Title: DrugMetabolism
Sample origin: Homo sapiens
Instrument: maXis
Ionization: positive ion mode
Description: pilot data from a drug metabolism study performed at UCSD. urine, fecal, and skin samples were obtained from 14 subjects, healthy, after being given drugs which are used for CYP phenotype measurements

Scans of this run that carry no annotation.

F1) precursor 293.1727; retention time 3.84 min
93.062 = 7%
123.039 = 61%
125.056 = 7%
143.106 = 6%
151.070 = 10%
165.088 = 13%
183.097 = 26%
207.134 = 7%
235.115 = 6%
237.121 = 8%
272.066 = 7%
277.185 = 9%
281.078 = 7%
293.171 = 100%

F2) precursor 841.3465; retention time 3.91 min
337.103 = 2%
339.196 = 3%
541.242 = 3%
601.274 = 3%
661.283 = 2%
721.305 = 8%
722.310 = 4%
748.095 = 1%
781.324 = 21%
782.328 = 3%
783.337 = 2%
838.447 = 1%
839.426 = 2%
841.345 = 100%

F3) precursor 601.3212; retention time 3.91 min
117.085 = 6%
171.101 = 6%
175.125 = 6%
227.127 = 12%
261.111 = 9%
365.140 = 10%
409.218 = 6%
413.217 = 17%
414.220 = 6%
583.318 = 18%
598.325 = 100%
599.328 = 33%
599.454 = 7%
601.328 = 7%

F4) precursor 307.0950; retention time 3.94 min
119.067 = 5%
123.038 = 5%
155.092 = 4%
157.098 = 6%
221.115 = 4%
227.058 = 5%
228.103 = 9%
230.084 = 4%
263.078 = 12%
263.204 = 5%
288.207 = 7%
296.152 = 6%
305.168 = 19%
307.094 = 100%

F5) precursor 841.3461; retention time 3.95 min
245.136 = 1%
280.172 = 2%
339.192 = 2%
481.231 = 2%
661.304 = 3%
721.304 = 7%
722.298 = 1%
781.326 = 16%
782.325 = 7%
783.323 = 2%
784.333 = 1%
837.417 = 1%
839.425 = 2%
841.345 = 100%

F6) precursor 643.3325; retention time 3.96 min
227.057 = 9%
227.127 = 25%
303.119 = 7%
335.218 = 7%
365.165 = 7%
383.210 = 13%
401.219 = 15%
439.259 = 6%
453.176 = 25%
453.243 = 6%
454.191 = 6%
471.184 = 17%
471.261 = 6%
641.285 = 100%

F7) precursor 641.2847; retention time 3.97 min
177.111 = 4%
183.142 = 4%
227.125 = 9%
301.095 = 5%
349.199 = 4%
453.184 = 24%
454.183 = 7%
471.189 = 7%
472.190 = 4%
593.379 = 4%
607.314 = 5%
638.308 = 4%
639.332 = 16%
641.283 = 100%

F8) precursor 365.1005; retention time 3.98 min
109.098 = 3%
143.098 = 3%
149.050 = 5%
174.054 = 3%
181.045 = 5%
211.096 = 4%
212.099 = 3%
263.085 = 3%
279.157 = 3%
301.092 = 3%
321.251 = 3%
321.713 = 3%
363.217 = 11%
365.100 = 100%

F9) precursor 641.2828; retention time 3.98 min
183.102 = 14%
227.131 = 76%
263.080 = 16%
301.108 = 21%
327.172 = 17%
365.143 = 20%
389.174 = 14%
401.225 = 12%
453.176 = 49%
453.259 = 12%
471.191 = 13%
609.329 = 12%
639.326 = 40%
641.283 = 100%

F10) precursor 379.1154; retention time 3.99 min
85.063 = 10%
199.004 = 8%
235.129 = 7%
261.108 = 11%
265.177 = 12%
291.133 = 8%
316.244 = 8%
319.205 = 15%
347.175 = 8%
357.163 = 8%
363.277 = 8%
377.195 = 27%
377.233 = 50%
379.115 = 100%

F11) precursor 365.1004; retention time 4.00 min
162.979 = 8%
167.144 = 7%
180.989 = 50%
199.158 = 6%
237.051 = 10%
259.105 = 5%
268.117 = 7%
284.926 = 7%
296.918 = 6%
311.124 = 9%
363.172 = 9%
363.216 = 13%
363.264 = 6%
365.103 = 100%

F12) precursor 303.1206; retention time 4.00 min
95.085 = 7%
97.092 = 10%
129.047 = 11%
165.091 = 8%
179.066 = 7%
185.094 = 9%
222.101 = 9%
226.105 = 7%
259.138 = 7%
260.158 = 7%
265.012 = 7%
272.150 = 7%
278.108 = 7%
303.119 = 100%

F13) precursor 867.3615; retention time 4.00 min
435.236 = 4%
437.190 = 5%
467.250 = 6%
500.092 = 4%
521.348 = 4%
627.274 = 6%
653.855 = 4%
747.320 = 5%
807.339 = 11%
808.343 = 11%
863.466 = 6%
864.497 = 5%
864.539 = 4%
867.355 = 100%

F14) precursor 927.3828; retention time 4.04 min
143.068 = 1%
305.189 = 1%
365.213 = 2%
425.228 = 1%
687.303 = 1%
747.328 = 2%
807.346 = 5%
808.349 = 2%
867.361 = 10%
868.359 = 4%
869.382 = 1%
923.452 = 2%
925.460 = 1%
927.381 = 100%

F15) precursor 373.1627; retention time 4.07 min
129.091 = 4%
177.019 = 4%
217.118 = 4%
231.031 = 4%
268.264 = 34%
269.267 = 17%
270.261 = 5%
275.170 = 4%
277.211 = 12%
280.072 = 4%
355.958 = 4%
371.272 = 7%
371.417 = 4%
373.166 = 100%

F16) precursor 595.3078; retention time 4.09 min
259.169 = 3%
281.143 = 4%
281.210 = 3%
335.222 = 5%
337.110 = 5%
369.190 = 3%
382.140 = 3%
407.196 = 3%
452.202 = 3%
592.319 = 10%
592.397 = 4%
593.261 = 6%
593.321 = 27%
595.310 = 100%

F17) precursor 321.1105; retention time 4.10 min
86.069 = 6%
125.095 = 9%
145.059 = 6%
189.040 = 7%
227.132 = 6%
234.990 = 7%
239.129 = 6%
249.152 = 6%
259.101 = 6%
261.129 = 8%
263.153 = 8%
305.219 = 6%
319.190 = 12%
321.109 = 100%

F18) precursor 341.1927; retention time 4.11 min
93.068 = 7%
105.031 = 8%
133.098 = 9%
163.073 = 22%
183.142 = 6%
227.121 = 7%
269.132 = 8%
285.133 = 8%
286.134 = 8%
303.222 = 7%
317.163 = 6%
339.109 = 9%
339.249 = 19%
341.192 = 100%

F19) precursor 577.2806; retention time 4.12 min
227.128 = 16%
261.110 = 30%
267.158 = 10%
277.060 = 12%
311.129 = 100%
312.130 = 18%
319.201 = 10%
337.098 = 24%
338.113 = 20%
387.228 = 10%
389.243 = 14%
395.244 = 10%
575.313 = 33%
577.284 = 26%

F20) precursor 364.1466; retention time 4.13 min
109.057 = 21%
123.036 = 21%
169.122 = 20%
190.950 = 21%
202.155 = 28%
208.955 = 27%
247.204 = 21%
249.114 = 24%
260.155 = 28%
262.113 = 26%
277.147 = 25%
307.203 = 20%
341.128 = 100%
349.234 = 21%

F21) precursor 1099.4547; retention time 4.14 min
173.095 = 1%
358.229 = 1%
679.311 = 1%
739.320 = 1%
799.357 = 2%
859.365 = 1%
919.393 = 2%
920.399 = 2%
979.418 = 5%
980.410 = 2%
1039.421 = 5%
1039.471 = 3%
1040.427 = 3%
1099.454 = 100%

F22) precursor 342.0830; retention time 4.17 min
105.030 = 95%
106.033 = 5%
149.057 = 100%
150.060 = 12%
163.072 = 11%
212.985 = 8%
238.998 = 19%
265.016 = 18%
267.016 = 7%
281.031 = 8%
283.027 = 59%
284.031 = 11%
285.026 = 15%
342.082 = 17%

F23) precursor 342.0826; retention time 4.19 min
105.030 = 90%
149.057 = 100%
150.063 = 7%
163.074 = 11%
200.986 = 5%
212.984 = 6%
238.998 = 14%
265.014 = 15%
267.015 = 9%
283.026 = 78%
284.028 = 9%
285.027 = 13%
340.113 = 11%
342.082 = 8%

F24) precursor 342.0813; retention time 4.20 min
95.082 = 17%
105.029 = 100%
149.058 = 46%
150.059 = 18%
163.073 = 74%
239.001 = 18%
265.009 = 26%
269.012 = 19%
281.028 = 23%
283.026 = 100%
285.022 = 17%
294.356 = 13%
340.112 = 20%
342.077 = 21%

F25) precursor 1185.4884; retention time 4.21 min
283.026 = 1%
439.914 = 1%
885.387 = 1%
945.420 = 1%
1005.428 = 1%
1041.921 = 1%
1065.461 = 2%
1066.451 = 1%
1125.402 = 1%
1125.474 = 4%
1126.468 = 4%
1127.469 = 2%
1128.495 = 1%
1185.490 = 100%

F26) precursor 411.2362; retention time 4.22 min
108.088 = 9%
113.056 = 11%
174.075 = 8%
229.141 = 9%
230.117 = 7%
258.051 = 14%
266.997 = 7%
271.078 = 15%
320.169 = 12%
321.052 = 9%
364.014 = 7%
409.147 = 9%
409.251 = 20%
411.235 = 100%

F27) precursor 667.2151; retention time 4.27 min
233.082 = 4%
335.218 = 4%
337.104 = 100%
338.110 = 19%
339.110 = 3%
353.098 = 12%
664.338 = 3%

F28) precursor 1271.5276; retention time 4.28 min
649.348 = 1%
971.431 = 1%
1031.447 = 2%
1091.455 = 1%
1092.487 = 1%
1151.495 = 2%
1152.493 = 2%
1153.491 = 1%
1211.519 = 4%
1212.515 = 4%
1213.507 = 1%
1267.589 = 1%
1269.590 = 1%
1271.528 = 100%

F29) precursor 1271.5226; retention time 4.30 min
911.391 = 2%
972.415 = 1%
1031.436 = 2%
1091.466 = 1%
1092.485 = 2%
1151.487 = 3%
1152.431 = 1%
1152.485 = 2%
1211.512 = 4%
1212.519 = 5%
1213.545 = 1%
1266.972 = 1%
1269.598 = 1%
1271.527 = 100%

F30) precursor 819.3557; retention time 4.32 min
175.107 = 8%
305.132 = 5%
345.864 = 5%
465.182 = 5%
579.264 = 9%
639.293 = 7%
720.497 = 5%
759.326 = 9%
762.350 = 5%
815.410 = 8%
815.805 = 6%
816.426 = 5%
817.483 = 6%
819.360 = 100%

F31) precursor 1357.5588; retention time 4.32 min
675.351 = 1%
859.464 = 1%
963.711 = 1%
1059.464 = 1%
1146.516 = 1%
1237.506 = 2%
1239.545 = 1%
1297.550 = 4%
1298.533 = 4%
1299.556 = 2%
1303.746 = 1%
1315.542 = 1%
1355.649 = 1%
1357.565 = 100%

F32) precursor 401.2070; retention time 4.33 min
95.083 = 2%
115.933 = 2%
161.071 = 3%
163.070 = 3%
179.106 = 2%
215.008 = 2%
243.219 = 2%
254.131 = 2%
270.139 = 2%
282.281 = 5%
328.058 = 2%
345.147 = 12%
399.319 = 3%
401.206 = 100%

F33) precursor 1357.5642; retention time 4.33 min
795.397 = 1%
985.418 = 1%
998.480 = 1%
1057.454 = 1%
1117.478 = 1%
1177.526 = 1%
1179.513 = 1%
1237.519 = 4%
1238.516 = 3%
1297.474 = 2%
1297.545 = 6%
1298.542 = 5%
1353.615 = 1%
1357.562 = 100%

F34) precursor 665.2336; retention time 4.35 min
337.105 = 64%
338.110 = 13%
351.122 = 100%
352.123 = 16%
663.351 = 4%
663.415 = 5%

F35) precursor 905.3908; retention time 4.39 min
213.031 = 5%
353.176 = 5%
519.237 = 6%
591.227 = 7%
605.297 = 8%
696.809 = 5%
785.359 = 6%
845.374 = 10%
847.369 = 5%
876.425 = 8%
901.445 = 7%
903.491 = 8%
903.835 = 5%
905.390 = 100%

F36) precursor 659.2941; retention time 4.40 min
89.055 = 4%
188.103 = 4%
289.118 = 7%
293.210 = 5%
313.194 = 4%
335.216 = 4%
337.101 = 15%
338.112 = 6%
345.179 = 100%
346.184 = 26%
656.360 = 5%
657.225 = 5%
657.296 = 4%
657.357 = 5%

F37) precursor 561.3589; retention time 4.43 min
245.139 = 8%
262.127 = 4%
275.806 = 4%
319.231 = 4%
345.211 = 7%
347.165 = 5%
359.221 = 8%
396.307 = 4%
419.240 = 4%
505.346 = 5%
558.316 = 5%
559.328 = 25%
559.683 = 4%
561.361 = 100%

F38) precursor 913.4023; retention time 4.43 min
224.766 = 6%
232.129 = 6%
313.180 = 7%
337.105 = 8%
355.189 = 6%
359.212 = 6%
415.209 = 6%
475.266 = 6%
498.352 = 7%
763.968 = 6%
853.384 = 7%
909.499 = 7%
911.536 = 7%
913.403 = 100%

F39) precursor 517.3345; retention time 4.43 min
165.086 = 6%
177.167 = 6%
199.136 = 6%
229.163 = 8%
233.077 = 9%
281.138 = 6%
380.186 = 6%
383.245 = 6%
486.294 = 6%
497.313 = 6%
514.288 = 6%
515.314 = 15%
515.370 = 24%
517.332 = 100%

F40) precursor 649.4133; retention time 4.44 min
333.194 = 3%
337.105 = 100%
338.110 = 14%
646.364 = 6%
646.401 = 5%
647.337 = 3%
647.397 = 10%
649.416 = 62%

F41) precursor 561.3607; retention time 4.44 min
245.143 = 3%
265.140 = 3%
293.209 = 7%
345.197 = 5%
346.214 = 5%
359.223 = 3%
361.198 = 3%
393.233 = 5%
410.229 = 3%
505.306 = 4%
546.808 = 3%
558.307 = 4%
559.335 = 13%
561.357 = 100%

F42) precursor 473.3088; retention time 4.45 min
83.081 = 10%
157.060 = 11%
239.146 = 15%
247.128 = 10%
261.110 = 22%
345.199 = 11%
387.148 = 17%
393.325 = 9%
401.279 = 9%
405.160 = 14%
457.379 = 11%
471.267 = 10%
471.348 = 10%
473.306 = 100%

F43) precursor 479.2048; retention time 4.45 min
109.097 = 3%
111.115 = 2%
193.116 = 2%
223.174 = 2%
233.122 = 2%
236.088 = 2%
237.188 = 2%
271.171 = 2%
297.186 = 2%
399.330 = 2%
440.366 = 2%
476.335 = 3%
477.282 = 8%
479.205 = 100%

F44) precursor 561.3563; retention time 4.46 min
133.085 = 3%
165.103 = 3%
227.126 = 4%
319.187 = 3%
345.206 = 10%
346.205 = 3%
393.232 = 3%
397.322 = 3%
419.246 = 6%
435.278 = 3%
505.305 = 3%
540.286 = 3%
559.327 = 12%
561.359 = 100%

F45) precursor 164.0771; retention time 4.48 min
105.029 = 100%
106.034 = 11%
164.077 = 30%

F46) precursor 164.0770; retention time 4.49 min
95.048 = 4%
105.030 = 100%
106.035 = 19%
164.078 = 39%

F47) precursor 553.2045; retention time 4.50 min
105.030 = 3%
149.058 = 50%
150.060 = 6%
163.076 = 3%
193.085 = 17%
341.100 = 4%
385.132 = 3%
385.167 = 2%
550.317 = 3%
550.826 = 4%
551.316 = 6%
551.345 = 8%
551.568 = 4%
553.205 = 100%

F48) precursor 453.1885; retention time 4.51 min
145.119 = 2%
149.173 = 2%
179.071 = 2%
217.106 = 2%
263.074 = 2%
289.146 = 2%
307.205 = 2%
313.180 = 2%
370.167 = 2%
433.319 = 2%
435.286 = 4%
451.168 = 2%
451.303 = 3%
453.188 = 100%

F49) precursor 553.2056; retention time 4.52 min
80.051 = 1%
149.058 = 5%
166.089 = 2%
177.111 = 1%
188.101 = 1%
265.147 = 1%
333.093 = 9%
334.102 = 2%
550.328 = 2%
550.361 = 2%
551.321 = 13%
551.568 = 3%
551.650 = 4%
553.204 = 100%

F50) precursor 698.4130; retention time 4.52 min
89.055 = 5%
124.079 = 3%
166.089 = 5%
177.110 = 5%
221.122 = 4%
221.136 = 4%
232.127 = 4%
247.205 = 4%
291.233 = 4%
400.185 = 3%
696.072 = 8%
696.421 = 11%
696.755 = 13%
698.410 = 100%

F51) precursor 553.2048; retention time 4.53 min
89.054 = 1%
133.083 = 1%
165.087 = 1%
177.111 = 2%
333.098 = 2%
334.096 = 1%
388.313 = 1%
431.168 = 2%
549.804 = 1%
550.063 = 1%
551.321 = 10%
551.564 = 3%
551.659 = 10%
553.205 = 100%

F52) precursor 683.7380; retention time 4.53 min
168.106 = 4%
177.113 = 4%
188.103 = 4%
291.234 = 5%
337.109 = 8%
338.108 = 7%
365.138 = 10%
366.141 = 13%
367.143 = 4%
680.461 = 5%
681.399 = 7%
681.746 = 18%
682.080 = 14%
683.735 = 100%

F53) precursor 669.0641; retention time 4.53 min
89.056 = 7%
133.084 = 9%
144.078 = 5%
146.091 = 4%
177.111 = 7%
188.102 = 6%
289.188 = 4%
365.137 = 4%
407.207 = 5%
451.233 = 4%
666.715 = 9%
667.068 = 13%
667.398 = 13%
669.061 = 100%

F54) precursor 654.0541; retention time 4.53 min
85.097 = 3%
89.055 = 7%
133.084 = 8%
144.078 = 3%
175.098 = 3%
177.110 = 5%
210.117 = 3%
254.143 = 3%
291.229 = 4%
337.102 = 4%
353.176 = 4%
652.042 = 7%
652.397 = 10%
654.048 = 100%

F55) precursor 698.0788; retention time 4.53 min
163.075 = 19%
166.088 = 9%
177.109 = 9%
227.125 = 6%
311.212 = 7%
353.182 = 14%
365.134 = 7%
399.173 = 9%
695.319 = 17%
695.443 = 9%
696.070 = 10%
696.327 = 7%
696.432 = 26%
698.078 = 100%

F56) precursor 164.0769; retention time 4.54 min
105.030 = 100%
106.034 = 10%
164.077 = 39%

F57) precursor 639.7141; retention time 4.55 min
89.056 = 10%
133.083 = 14%
155.097 = 4%
163.074 = 25%
166.091 = 7%
177.111 = 5%
221.136 = 7%
243.153 = 5%
289.189 = 4%
636.440 = 6%
637.368 = 14%
637.708 = 20%
638.047 = 12%
639.710 = 100%

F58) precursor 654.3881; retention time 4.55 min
89.054 = 6%
131.068 = 6%
133.083 = 11%
144.074 = 7%
166.091 = 9%
177.110 = 16%
188.103 = 6%
291.233 = 9%
362.127 = 5%
365.133 = 10%
652.040 = 17%
652.384 = 21%
652.722 = 12%
654.386 = 100%

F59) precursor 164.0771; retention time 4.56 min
105.030 = 100%
106.033 = 11%
164.077 = 37%

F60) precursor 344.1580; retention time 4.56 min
105.030 = 15%
163.074 = 100%
164.077 = 10%

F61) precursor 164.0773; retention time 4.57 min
105.030 = 100%
106.033 = 12%
164.077 = 35%

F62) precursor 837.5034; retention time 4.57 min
89.056 = 1%
133.085 = 4%
177.112 = 4%
219.123 = 1%
221.138 = 2%
243.155 = 1%
247.205 = 2%
291.232 = 2%
804.487 = 1%
805.004 = 1%
834.490 = 4%
835.016 = 11%
835.521 = 12%
837.499 = 100%

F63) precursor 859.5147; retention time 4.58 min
124.078 = 1%
131.065 = 1%
133.084 = 3%
166.086 = 1%
177.112 = 4%
210.122 = 2%
221.139 = 1%
232.129 = 1%
291.239 = 1%
826.515 = 2%
856.503 = 4%
857.031 = 10%
857.533 = 12%
859.512 = 100%

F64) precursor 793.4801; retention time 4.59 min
89.055 = 5%
131.067 = 2%
133.083 = 5%
177.112 = 6%
199.123 = 1%
221.138 = 3%
243.149 = 2%
247.206 = 2%
265.164 = 2%
291.233 = 3%
790.462 = 4%
790.994 = 15%
791.496 = 13%
793.473 = 100%

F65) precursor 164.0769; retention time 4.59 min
105.030 = 100%
106.033 = 10%
164.077 = 30%

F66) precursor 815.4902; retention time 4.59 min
87.039 = 2%
89.055 = 3%
133.083 = 6%
177.111 = 7%
188.104 = 2%
221.136 = 4%
243.154 = 2%
265.164 = 2%
291.229 = 5%
309.189 = 2%
812.479 = 3%
813.007 = 13%
813.507 = 12%
815.485 = 100%

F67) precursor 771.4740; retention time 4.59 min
87.039 = 12%
89.055 = 32%
133.084 = 63%
177.111 = 45%
199.125 = 13%
221.138 = 28%
243.151 = 13%
247.206 = 20%
265.166 = 18%
291.234 = 31%
335.256 = 10%
768.454 = 36%
768.981 = 100%
769.480 = 82%

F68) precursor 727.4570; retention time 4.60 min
87.040 = 19%
89.055 = 43%
133.084 = 100%
155.098 = 17%
165.089 = 16%
177.110 = 83%
199.125 = 35%
221.138 = 59%
243.152 = 31%
265.164 = 28%
291.233 = 44%
724.427 = 30%
724.953 = 85%
725.457 = 57%

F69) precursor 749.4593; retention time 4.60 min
87.040 = 19%
89.055 = 47%
133.083 = 81%
155.096 = 20%
175.094 = 19%
177.112 = 55%
199.126 = 25%
221.138 = 30%
247.204 = 19%
265.165 = 24%
291.232 = 40%
746.436 = 41%
746.964 = 100%
747.470 = 79%

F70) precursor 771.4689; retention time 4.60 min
89.055 = 6%
133.083 = 9%
155.098 = 3%
177.111 = 8%
199.124 = 2%
221.138 = 4%
243.150 = 3%
247.207 = 3%
265.165 = 2%
291.232 = 3%
768.453 = 4%
768.981 = 15%
769.483 = 10%
771.460 = 100%

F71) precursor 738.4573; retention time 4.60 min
89.056 = 56%
133.083 = 100%
144.075 = 34%
166.088 = 36%
177.112 = 64%
188.102 = 36%
221.139 = 26%
254.144 = 30%
291.232 = 46%
311.201 = 28%
407.205 = 31%
735.422 = 43%
735.921 = 32%
738.453 = 55%

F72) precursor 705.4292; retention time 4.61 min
89.055 = 4%
133.083 = 7%
177.111 = 6%
221.138 = 5%
291.232 = 3%
365.137 = 100%
366.141 = 19%
702.940 = 11%
703.444 = 9%
705.422 = 82%

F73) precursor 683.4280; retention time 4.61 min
87.040 = 19%
89.055 = 45%
133.083 = 100%
155.098 = 18%
177.111 = 83%
199.124 = 23%
221.138 = 53%
243.152 = 23%
247.205 = 26%
265.163 = 23%
291.232 = 47%
680.402 = 30%
680.926 = 87%
681.431 = 64%

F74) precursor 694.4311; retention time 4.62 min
89.055 = 66%
133.083 = 100%
144.075 = 41%
166.089 = 47%
177.111 = 55%
188.103 = 39%
210.114 = 38%
247.207 = 33%
254.142 = 45%
291.232 = 64%
451.227 = 32%
691.395 = 43%
691.895 = 39%
694.433 = 47%

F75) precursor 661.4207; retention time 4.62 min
89.055 = 50%
133.083 = 100%
155.097 = 31%
177.111 = 90%
199.126 = 27%
221.139 = 45%
243.152 = 32%
247.205 = 32%
265.165 = 25%
291.233 = 40%
365.138 = 25%
658.389 = 29%
658.916 = 94%
659.419 = 56%

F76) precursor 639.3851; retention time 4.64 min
89.055 = 3%
133.083 = 6%
177.111 = 5%
199.125 = 2%
221.137 = 4%
243.153 = 2%
247.203 = 1%
265.163 = 1%
291.232 = 2%
628.392 = 2%
636.375 = 3%
636.902 = 8%
637.403 = 5%
639.383 = 100%

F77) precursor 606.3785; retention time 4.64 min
89.056 = 88%
133.083 = 100%
144.076 = 42%
166.089 = 65%
177.110 = 56%
188.104 = 42%
210.116 = 43%
232.132 = 47%
247.207 = 56%
254.141 = 47%
291.232 = 72%
451.226 = 37%
603.341 = 44%
603.846 = 40%

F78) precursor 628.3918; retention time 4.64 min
89.056 = 71%
133.084 = 100%
144.074 = 39%
166.090 = 63%
177.112 = 58%
188.102 = 59%
210.117 = 36%
232.131 = 48%
254.141 = 49%
291.231 = 34%
311.206 = 35%
624.855 = 33%
625.357 = 86%
625.862 = 53%

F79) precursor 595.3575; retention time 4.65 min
89.055 = 3%
133.083 = 5%
177.110 = 4%
199.127 = 2%
221.138 = 4%
243.152 = 1%
265.164 = 1%
291.233 = 2%
584.364 = 2%
584.870 = 1%
592.347 = 3%
592.874 = 6%
593.379 = 5%
595.357 = 100%

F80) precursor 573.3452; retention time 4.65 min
85.096 = 1%
89.056 = 4%
121.062 = 1%
133.083 = 4%
165.090 = 2%
177.111 = 4%
199.125 = 1%
221.136 = 2%
247.205 = 1%
291.232 = 2%
570.333 = 2%
570.855 = 3%
571.367 = 2%
573.343 = 100%

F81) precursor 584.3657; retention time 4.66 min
89.056 = 55%
133.083 = 77%
144.075 = 17%
166.089 = 36%
177.112 = 40%
188.104 = 30%
221.142 = 17%
232.130 = 21%
289.190 = 20%
291.231 = 25%
311.203 = 28%
451.235 = 21%
581.330 = 100%
582.333 = 33%

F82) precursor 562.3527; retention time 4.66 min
89.056 = 82%
133.082 = 100%
144.076 = 84%
166.088 = 68%
177.111 = 67%
188.103 = 85%
227.126 = 52%
232.132 = 47%
254.144 = 43%
291.234 = 39%
371.244 = 40%
451.226 = 41%
559.322 = 51%
559.817 = 46%

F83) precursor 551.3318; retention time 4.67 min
89.056 = 6%
133.083 = 8%
155.098 = 3%
165.089 = 2%
177.113 = 5%
199.123 = 3%
221.140 = 3%
247.206 = 2%
291.233 = 3%
540.336 = 2%
548.320 = 3%
548.846 = 3%
549.348 = 3%
551.330 = 100%

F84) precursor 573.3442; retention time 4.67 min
89.056 = 5%
124.078 = 2%
133.082 = 6%
155.098 = 3%
177.110 = 5%
243.150 = 2%
291.234 = 2%
407.205 = 2%
570.333 = 3%
570.671 = 2%
570.836 = 2%
571.003 = 4%
571.332 = 4%
573.343 = 100%

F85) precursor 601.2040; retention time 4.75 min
89.056 = 1%
133.084 = 3%
177.112 = 1%
233.079 = 4%
365.137 = 1%
381.096 = 9%
382.098 = 2%
479.160 = 2%
480.176 = 1%
518.377 = 2%
583.449 = 2%
598.385 = 2%
599.349 = 2%
601.204 = 100%

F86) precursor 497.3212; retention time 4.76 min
85.096 = 2%
89.056 = 10%
99.111 = 2%
124.080 = 2%
133.083 = 10%
155.098 = 2%
177.109 = 5%
221.140 = 2%
327.203 = 4%
494.313 = 2%
494.823 = 2%
495.310 = 3%
495.389 = 2%
497.320 = 100%

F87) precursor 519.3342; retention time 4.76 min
517.372 = 100%
519.333 = 45%

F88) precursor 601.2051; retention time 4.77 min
177.113 = 1%
233.079 = 3%
234.080 = 1%
365.138 = 1%
381.096 = 6%
382.106 = 1%
479.173 = 4%
480.171 = 1%
518.375 = 1%
583.438 = 1%
598.393 = 1%
599.349 = 1%
599.398 = 1%
601.204 = 100%

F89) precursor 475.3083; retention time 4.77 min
89.055 = 3%
473.345 = 100%
475.307 = 57%

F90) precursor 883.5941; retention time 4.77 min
879.647 = 2%
880.634 = 1%
881.585 = 1%
883.595 = 100%

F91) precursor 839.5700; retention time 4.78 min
835.625 = 1%
836.611 = 1%
837.562 = 1%
839.569 = 100%
